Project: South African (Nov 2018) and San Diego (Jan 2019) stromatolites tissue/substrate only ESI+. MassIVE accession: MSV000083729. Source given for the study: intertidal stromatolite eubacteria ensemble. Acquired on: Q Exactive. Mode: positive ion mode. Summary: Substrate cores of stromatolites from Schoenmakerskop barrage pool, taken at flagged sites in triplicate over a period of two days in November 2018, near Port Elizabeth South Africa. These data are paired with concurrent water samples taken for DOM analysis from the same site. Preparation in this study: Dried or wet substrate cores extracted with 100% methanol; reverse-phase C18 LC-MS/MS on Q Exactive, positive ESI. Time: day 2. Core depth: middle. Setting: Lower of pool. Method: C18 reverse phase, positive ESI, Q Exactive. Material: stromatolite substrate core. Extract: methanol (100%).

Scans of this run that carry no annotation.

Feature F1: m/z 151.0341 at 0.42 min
> m=82.014;h=18
> m=86.993;h=16
> m=87.044;h=27
> m=100.024;h=49
> m=105.003;h=21
> m=105.037;h=7
> m=110.009;h=21
> m=118.035;h=10
> m=123.014;h=2
> m=128.019;h=100
> m=133.032;h=25
> m=146.030;h=12

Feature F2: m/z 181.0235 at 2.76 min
> m=83.049;h=1
> m=83.085;h=2
> m=84.960;h=2
> m=88.953;h=2
> m=111.968;h=19
> m=121.101;h=2
> m=123.080;h=3
> m=129.000;h=1
> m=129.979;h=4
> m=139.963;h=3
> m=140.068;h=35
> m=157.973;h=3
> m=163.111;h=2
> m=164.899;h=1
> m=181.023;h=100

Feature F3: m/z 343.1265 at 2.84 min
> m=96.946;h=7
> m=250.922;h=7
> m=281.126;h=35
> m=325.116;h=100
> m=343.124;h=55

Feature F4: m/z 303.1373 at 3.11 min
> m=81.070;h=2
> m=93.070;h=2
> m=95.086;h=2
> m=121.101;h=3
> m=189.164;h=2
> m=212.107;h=4
> m=214.122;h=3
> m=215.082;h=5
> m=215.117;h=2
> m=228.088;h=4
> m=229.098;h=5
> m=229.133;h=16
> m=240.102;h=2
> m=242.105;h=3
> m=243.112;h=23
> m=257.128;h=89
> m=259.144;h=3
> m=260.094;h=4
> m=275.117;h=2
> m=285.123;h=100

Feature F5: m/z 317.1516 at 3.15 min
> m=134.059;h=3
> m=147.006;h=2
> m=148.074;h=3
> m=152.070;h=8
> m=174.091;h=3
> m=188.106;h=3
> m=214.108;h=3
> m=229.133;h=100
> m=243.149;h=4
> m=253.132;h=2
> m=255.149;h=13
> m=257.128;h=51
> m=261.159;h=3
> m=271.117;h=3
> m=271.144;h=45
> m=289.155;h=56
> m=299.139;h=33

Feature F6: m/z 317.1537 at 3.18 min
> m=134.059;h=5
> m=152.071;h=7
> m=174.090;h=5
> m=188.105;h=3
> m=201.138;h=3
> m=229.133;h=100
> m=243.147;h=5
> m=244.133;h=2
> m=255.149;h=11
> m=257.128;h=45
> m=261.158;h=5
> m=271.144;h=41
> m=289.155;h=50
> m=299.139;h=26

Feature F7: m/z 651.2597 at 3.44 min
> m=193.095;h=2
> m=214.201;h=2
> m=228.995;h=2
> m=274.087;h=4
> m=346.155;h=4
> m=414.267;h=2
> m=489.163;h=3
> m=490.164;h=8
> m=517.151;h=5
> m=518.160;h=9
> m=521.188;h=4
> m=534.156;h=86
> m=545.154;h=5
> m=546.156;h=17
> m=549.180;h=57
> m=577.175;h=100
> m=577.267;h=5

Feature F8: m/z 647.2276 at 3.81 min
> m=141.971;h=3
> m=190.845;h=3
> m=274.086;h=8
> m=342.123;h=13
> m=368.236;h=4
> m=594.224;h=3
> m=604.201;h=3
> m=615.198;h=16
> m=647.226;h=100

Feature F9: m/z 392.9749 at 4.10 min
> m=102.906;h=7
> m=105.070;h=34
> m=195.212;h=8
> m=274.111;h=8
> m=289.098;h=11
> m=374.837;h=8
> m=392.975;h=100

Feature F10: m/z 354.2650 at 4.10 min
> m=150.077;h=100
> m=313.065;h=12
> m=354.265;h=33

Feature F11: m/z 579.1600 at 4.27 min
> m=121.028;h=9
> m=129.047;h=4
> m=193.146;h=5
> m=198.766;h=4
> m=258.092;h=5
> m=266.081;h=9
> m=274.086;h=18
> m=275.090;h=19
> m=286.086;h=5
> m=314.081;h=27
> m=325.667;h=5
> m=387.112;h=8
> m=389.128;h=6
> m=405.123;h=34
> m=413.128;h=7
> m=433.118;h=100
> m=440.923;h=5
> m=445.459;h=4
> m=506.158;h=12
> m=535.162;h=8
> m=579.167;h=15

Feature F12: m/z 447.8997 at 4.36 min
> m=89.904;h=1
> m=133.020;h=2
> m=133.064;h=5
> m=143.884;h=2
> m=168.044;h=12
> m=232.075;h=2
> m=278.848;h=5
> m=288.067;h=4
> m=310.992;h=8
> m=312.992;h=8
> m=329.366;h=2
> m=337.979;h=2
> m=338.988;h=11
> m=340.986;h=11
> m=365.976;h=3
> m=368.984;h=2
> m=405.201;h=3
> m=419.909;h=2
> m=447.900;h=100

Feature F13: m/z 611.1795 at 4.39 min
> m=113.996;h=2
> m=121.029;h=5
> m=233.084;h=3
> m=260.070;h=9
> m=261.077;h=11
> m=274.085;h=4
> m=293.104;h=8
> m=300.065;h=8
> m=314.699;h=2
> m=411.111;h=4
> m=413.126;h=4
> m=415.106;h=2
> m=439.104;h=4
> m=440.118;h=3
> m=491.173;h=5
> m=507.167;h=6
> m=519.166;h=3
> m=533.149;h=100
> m=547.166;h=5
> m=557.721;h=3
> m=561.145;h=30
> m=579.160;h=3

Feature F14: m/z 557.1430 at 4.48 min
> m=80.080;h=3
> m=254.043;h=8
> m=263.088;h=4
> m=304.096;h=9
> m=312.064;h=11
> m=326.079;h=8
> m=333.937;h=4
> m=357.199;h=4
> m=429.865;h=4
> m=438.098;h=10
> m=444.676;h=4
> m=497.110;h=9
> m=498.118;h=8
> m=525.108;h=10
> m=557.145;h=100

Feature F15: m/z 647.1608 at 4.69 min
> m=78.898;h=3
> m=91.035;h=2
> m=141.876;h=3
> m=173.978;h=2
> m=192.794;h=3
> m=307.204;h=3
> m=312.063;h=100
> m=326.078;h=12
> m=327.086;h=6
> m=328.041;h=54
> m=343.063;h=14
> m=403.925;h=3

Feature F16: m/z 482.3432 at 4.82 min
> m=84.081;h=13
> m=197.808;h=4
> m=313.274;h=7
> m=379.281;h=26
> m=395.276;h=100
> m=482.343;h=45

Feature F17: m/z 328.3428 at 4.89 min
> m=81.070;h=4
> m=83.086;h=3
> m=89.107;h=2
> m=93.070;h=2
> m=95.086;h=5
> m=109.101;h=3
> m=240.240;h=3
> m=292.299;h=2
> m=310.310;h=16
> m=311.314;h=100
> m=328.341;h=67

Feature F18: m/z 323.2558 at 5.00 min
> m=85.065;h=8
> m=101.064;h=3
> m=181.029;h=3
> m=205.102;h=3
> m=212.909;h=3
> m=220.169;h=34
> m=221.173;h=100
> m=239.182;h=6
> m=305.228;h=5
> m=323.256;h=71

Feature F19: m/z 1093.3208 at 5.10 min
> m=397.133;h=7
> m=398.140;h=7
> m=425.127;h=2
> m=490.164;h=4
> m=491.175;h=23
> m=518.161;h=5
> m=519.169;h=53
> m=546.156;h=17
> m=547.163;h=100

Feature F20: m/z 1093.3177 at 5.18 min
> m=214.954;h=2
> m=265.027;h=2
> m=397.134;h=4
> m=398.141;h=6
> m=449.147;h=3
> m=491.175;h=18
> m=518.161;h=5
> m=519.169;h=42
> m=546.155;h=15
> m=547.164;h=100
> m=772.098;h=2
> m=772.239;h=2

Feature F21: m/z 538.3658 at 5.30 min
> m=140.068;h=69
> m=198.822;h=6
> m=213.830;h=6
> m=260.980;h=6
> m=417.296;h=100
> m=424.057;h=6
> m=435.309;h=38
> m=445.126;h=6
> m=451.283;h=36
> m=538.362;h=58

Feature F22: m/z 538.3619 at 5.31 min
> m=102.061;h=5
> m=103.854;h=5
> m=106.012;h=5
> m=140.068;h=54
> m=233.008;h=6
> m=359.327;h=5
> m=417.297;h=100
> m=435.307;h=17
> m=451.281;h=49
> m=538.357;h=58

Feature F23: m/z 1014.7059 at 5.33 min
> m=91.870;h=6
> m=133.861;h=3
> m=312.376;h=3
> m=325.285;h=4
> m=419.313;h=22
> m=435.308;h=76
> m=522.376;h=100
> m=676.180;h=4
> m=717.249;h=4

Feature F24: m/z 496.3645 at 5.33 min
> m=86.096;h=4
> m=98.984;h=4
> m=104.107;h=56
> m=155.010;h=6
> m=184.073;h=7
> m=196.978;h=4
> m=274.077;h=4
> m=330.122;h=4
> m=336.835;h=4
> m=345.731;h=4
> m=373.256;h=4
> m=383.445;h=4
> m=393.294;h=18
> m=409.245;h=4
> m=409.292;h=100
> m=446.403;h=5
> m=496.362;h=50

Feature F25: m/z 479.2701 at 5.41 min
> m=97.028;h=100
> m=104.968;h=4
> m=122.979;h=2
> m=138.973;h=2
> m=164.990;h=6
> m=195.000;h=26
> m=237.010;h=17
> m=343.221;h=22
> m=479.270;h=81

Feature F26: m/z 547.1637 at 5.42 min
> m=343.222;h=7
> m=383.117;h=2
> m=396.126;h=2
> m=397.133;h=8
> m=398.140;h=13
> m=401.123;h=2
> m=425.127;h=2
> m=473.166;h=3
> m=490.167;h=5
> m=491.174;h=32
> m=502.162;h=2
> m=518.158;h=8
> m=519.169;h=71
> m=547.163;h=100

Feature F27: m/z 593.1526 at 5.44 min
> m=517.155;h=5
> m=518.162;h=4
> m=529.153;h=6
> m=545.149;h=13
> m=546.156;h=100
> m=547.164;h=12

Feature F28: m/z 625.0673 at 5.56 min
> m=490.167;h=7
> m=516.143;h=4
> m=567.129;h=5
> m=568.075;h=5
> m=569.076;h=11
> m=596.064;h=10
> m=597.077;h=32
> m=625.065;h=100

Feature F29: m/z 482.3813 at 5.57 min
> m=379.318;h=29
> m=395.313;h=100
> m=482.381;h=35

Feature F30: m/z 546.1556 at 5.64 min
> m=383.116;h=1
> m=395.115;h=1
> m=396.126;h=2
> m=397.130;h=3
> m=400.121;h=3
> m=424.119;h=1
> m=425.128;h=4
> m=453.124;h=1
> m=472.153;h=1
> m=473.161;h=1
> m=488.149;h=1
> m=489.157;h=7
> m=490.164;h=10
> m=500.147;h=2
> m=501.159;h=5
> m=516.142;h=1
> m=517.075;h=1
> m=517.153;h=17
> m=518.161;h=20
> m=528.141;h=1
> m=529.150;h=5
> m=546.155;h=100
